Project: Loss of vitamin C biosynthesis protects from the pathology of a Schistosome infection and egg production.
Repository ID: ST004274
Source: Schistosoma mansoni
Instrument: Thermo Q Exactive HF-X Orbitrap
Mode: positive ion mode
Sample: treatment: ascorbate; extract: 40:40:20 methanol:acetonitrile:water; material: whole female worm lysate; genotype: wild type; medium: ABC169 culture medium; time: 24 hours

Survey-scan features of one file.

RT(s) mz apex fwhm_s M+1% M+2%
313 118.086 3.4e9 10 0 -
313 235.165 2.5e8 8 - -
313 119.089 1.9e8 5 6 -
313 140.068 1.2e8 11 2 -
313 257.147 7.9e7 7 5 -
313 156.042 7.5e7 7 2 4
313 273.120 1.2e7 7 10 6
316 118.086 3.2e9 7 0 -
317 235.165 3.3e8 5 7 -
318 118.086 4.0e9 7 5 -
318 132.102 1.4e8 16 4 -
318 86.096 3.6e7 9 3 -
318 352.243 6.4e6 8 24 -
319 83.060 6.1e6 7 - -
319 117.749 3.1e6 15 - -
321 118.084 3.3e7 10 - -
321 118.093 1.0e7 5 22 -
321 118.081 9.2e6 10 - -
321 118.080 7.3e6 15 - -
321 235.158 2.9e6 9 - -
322 119.089 1.6e8 5 - -
323 118.109 6.2e6 5 15 -
323 118.093 6.0e6 6 - -
325 119.089 1.9e8 14 - -
325 118.089 3.7e7 8 8 -
325 118.062 2.0e7 7 - -
325 156.042 1.3e7 5 - -
325 118.076 7.1e6 6 - -
325 118.097 7.0e6 9 - -
325 118.091 6.8e6 15 - -
325 235.171 3.3e6 6 - -
326 239.105 2.8e7 5 - -
326 118.110 1.9e7 7 5 -
326 118.063 1.8e7 7 - -
326 118.089 1.6e7 12 11 -
326 118.095 6.7e6 6 - -
326 118.090 6.2e6 10 29 -
327 150.058 1.1e7 6 - -
328 118.086 2.4e9 5 0 -
328 132.102 7.1e7 5 - -
329 119.089 9.6e7 7 1 -
329 86.096 2.5e7 3 - -
330 118.086 1.6e9 5 8 -
330 240.108 6.1e6 5 - -
334 261.088 2.8e7 16 - -
334 118.062 5.0e6 6 - -
335 241.101 3.0e7 6 - -
340 118.086 2.9e8 5 - -
340 477.204 1.3e8 9 14 5
340 277.061 1.6e7 9 5 -
340 499.185 7.7e6 13 19 -
340 239.173 4.6e6 10 9 -
340 239.099 4.3e6 9 - -
340 239.115 3.9e6 9 - -
340 715.301 3.8e6 8 22 11
340 737.283 3.3e6 11 25 13
342 239.109 1.2e7 8 - -
342 239.175 4.2e6 7 10 -
344 239.106 1.3e9 8 9 4
344 118.086 6.2e8 11 4 -
344 83.060 1.2e7 6 4 -
344 297.158 7.2e6 8 - -
345 116.071 1.1e8 5 2 -
345 72.081 7.9e6 5 - -
345 205.097 3.1e6 10 8 8
346 354.169 2.4e7 6 9 4
348 70.065 5.8e6 7 - -
351 116.071 3.8e8 3 2 -
351 118.086 2.7e8 7 5 -
351 70.065 1.3e7 6 - -
351 152.056 3.6e6 7 - -
353 118.086 5.1e8 7 2 -
353 119.089 2.9e7 10 - -
353 235.165 2.1e7 6 - -
353 132.102 5.3e6 11 5 -
356 116.071 1.2e9 3 - -
356 212.095 5.7e7 6 3 2
356 70.065 5.2e7 6 - -
356 258.109 4.8e6 17 8 -
359 118.086 5.5e8 5 - -
359 235.165 3.5e7 5 - -
360 70.065 6.9e7 6 - -
361 116.070 1.3e9 5 5 -
361 118.086 2.3e8 8 - -
363 70.065 6.3e7 5 - -
364 116.071 1.4e9 7 5 -
364 117.074 7.9e7 16 - -
364 70.065 6.7e7 7 - -
369 116.071 1.6e9 6 - -
369 72.081 1.2e7 6 4 -
370 70.065 1.1e8 10 - -
371 116.048 4.5e6 5 - -
374 72.081 2.9e6 11 - -
375 116.071 1.9e9 3 3 -
375 118.086 2.8e8 3 4 -
375 239.106 1.1e8 11 - -
375 117.074 1.1e8 5 1 -
375 70.065 9.7e7 7 1 -
375 261.087 5.2e6 6 - -
375 157.097 3.5e6 7 - -
376 71.068 4.8e6 8 - -
378 116.071 1.7e9 6 5 -
378 118.086 1.4e8 9 - -
379 130.159 6.5e7 5 3 -
379 212.094 6.5e6 11 - -
379 298.153 3.4e6 6 7 -
379 134.117 3.0e6 8 - -
380 116.071 1.5e9 5 6 -
380 118.086 9.2e7 6 - -
380 354.168 1.9e7 6 8 3
380 146.115 3.3e6 8 - -
381 118.086 4.9e7 6 - -
385 116.071 4.8e8 6 0 -
385 87.044 5.2e7 3 - -
385 147.121 3.0e7 5 2 -
385 146.121 3.4e6 3 - -
386 239.106 2.3e8 7 5 2
386 277.062 2.9e7 9 4 -
386 70.065 1.6e7 7 - -
386 261.087 1.4e7 13 7 3
386 258.109 5.6e6 13 - -
386 100.112 3.5e6 5 15 -
386 146.120 3.4e6 5 - -
386 146.121 2.9e6 5 - -
386 499.185 2.9e6 8 18 12
387 118.123 3.4e8 6 - -
388 100.112 1.5e7 8 3 -
388 83.060 7.8e6 8 3 -
391 118.087 5.3e7 3 - -
391 158.154 3.3e7 5 4 -
391 119.126 2.2e7 8 2 -
391 200.164 7.5e6 6 5 -
391 297.158 3.3e6 12 - -
394 118.086 5.9e7 5 6 -
394 181.028 1.1e7 6 2 -
394 165.051 1.1e7 6 - -
395 178.134 7.3e6 6 4 -
395 74.096 3.2e6 4 - -
396 176.139 3.7e6 5 - -
399 118.086 7.7e7 8 0 -
400 118.086 5.9e7 6 0 -
400 162.112 5.0e7 6 5 -
400 104.107 1.2e7 3 - -
400 165.051 9.2e6 9 - -
400 136.076 8.5e6 3 4 -
401 116.071 7.2e7 5 - -
401 182.081 4.2e7 8 7 -
401 181.028 1.1e7 7 2 -
401 165.054 6.3e6 7 4 -
401 123.044 4.1e6 8 3 -
403 70.065 4.2e6 9 2 -
405 116.071 7.3e7 7 - -
405 83.060 4.9e6 10 - -
407 104.107 1.9e8 5 - -
410 116.071 5.8e7 7 - -
413 104.107 2.7e8 5 - -
413 116.071 5.5e7 29 - -
413 83.060 4.3e6 8 - -
414 122.081 1.1e7 12 - -
415 118.086 9.0e7 5 - -
417 104.107 5.2e8 8 0 -
417 105.110 2.8e7 7 1 -
421 104.107 5.1e8 3 - -
423 118.086 3.4e7 7 - -
423 104.127 3.6e6 10 - -
424 132.065 5.3e6 7 - -
425 104.107 5.8e8 8 5 -
426 90.055 3.7e7 6 - -
427 83.060 4.8e6 30 - -
431 90.055 1.1e8 8 - -
431 104.087 3.9e6 18 5 -
432 132.077 5.0e7 7 - -
432 104.108 7.4e6 5 - -
432 104.109 5.2e6 5 - -
432 104.127 4.2e6 5 - -
433 90.055 1.3e8 6 - -
435 104.107 5.0e8 6 3 -
435 90.055 1.8e8 6 3 -
435 132.065 1.1e7 13 4 -
439 104.107 3.6e8 9 4 -
439 90.055 2.4e8 6 2 -
439 132.077 7.2e7 6 - -
439 280.092 7.2e7 12 5 -
439 296.066 5.0e7 12 4 -
439 120.065 4.4e7 6 2 -
439 118.086 2.7e7 16 - -
440 537.193 1.4e7 9 17 4
440 258.115 4.1e6 7 - -
440 336.086 3.4e6 16 9 -
440 553.168 2.9e6 8 20 -
441 102.055 7.5e6 10 - -
442 258.110 8.2e8 11 8 1
442 90.055 4.0e8 11 0 -
442 515.211 8.8e6 9 15 -
442 104.106 3.9e6 8 - -
442 74.060 3.4e6 11 - -
443 147.076 5.7e7 6 - -
443 84.044 8.0e6 7 - -
445 120.065 5.4e7 6 - -
446 130.050 5.1e7 6 - -
